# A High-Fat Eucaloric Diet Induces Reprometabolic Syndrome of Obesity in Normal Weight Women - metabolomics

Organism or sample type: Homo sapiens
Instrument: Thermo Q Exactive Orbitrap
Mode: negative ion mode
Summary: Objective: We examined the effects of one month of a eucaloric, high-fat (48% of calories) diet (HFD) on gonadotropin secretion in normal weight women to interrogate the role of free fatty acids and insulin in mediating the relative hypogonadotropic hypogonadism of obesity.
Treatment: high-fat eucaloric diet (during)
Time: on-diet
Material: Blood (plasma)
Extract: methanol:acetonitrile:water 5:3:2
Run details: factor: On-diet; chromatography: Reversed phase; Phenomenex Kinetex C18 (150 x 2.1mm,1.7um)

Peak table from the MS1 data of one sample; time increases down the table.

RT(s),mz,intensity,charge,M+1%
263,254.865,3.8e4,-,-
263,256.866,5.2e4,-,-
264,253.866,3.4e4,-,-
264,256.919,1.3e4,-,-
264,117.931,1.3e4,-,-
265,83.026,1.5e4,-,-
267,274.863,1.5e4,-,-
267,117.931,1.3e4,-,-
268,190.062,1.3e4,-,-
268,268.860,1.4e4,-,-
268,190.073,1.3e4,-,-
269,272.861,3.2e4,-,-
269,270.860,2.5e4,-,-
269,161.011,1.7e4,-,-
269,131.035,2.9e4,-,-
269,269.861,2.8e4,-,-
269,271.861,1.7e4,-,-
269,83.026,1.7e4,-,-
269,172.965,1.6e4,-,-
269,112.022,1.5e4,-,-
269,185.056,1.4e4,-,-
269,197.067,1.3e4,-,-
269,169.025,1.3e4,-,-
270,100.998,9.6e4,-,-
270,138.970,1.3e4,-,-
272,93.008,6.9e4,-,-
272,198.052,1.3e4,-,-
272,311.902,1.4e4,-,-
273,196.905,2.3e4,-,-
273,131.035,2.7e4,-,-
273,125.928,1.3e4,-,-
275,210.913,1.5e4,-,-
275,266.862,2.1e4,-,-
275,134.896,1.8e4,-,-
275,131.034,1.8e4,-,-
275,83.026,1.6e4,-,-
275,172.965,1.5e4,-,-
275,132.953,1.3e4,-,-
277,109.014,1.4e4,-,-
277,172.964,1.3e4,-,-
280,172.965,1.3e4,-,-
282,83.026,1.5e4,-,-
282,169.025,1.3e4,-,-
285,93.008,5.7e4,-,-
288,115.002,1.7e4,-,-
289,72.992,1.5e5,-,-
289,88.987,1.5e5,-,-
289,93.008,6.0e4,-,-
289,186.051,1.4e4,-,-
291,88.987,1.6e5,-,-
291,115.002,1.6e4,-,-
292,100.998,8.8e4,-,-
296,93.008,5.7e4,-,-
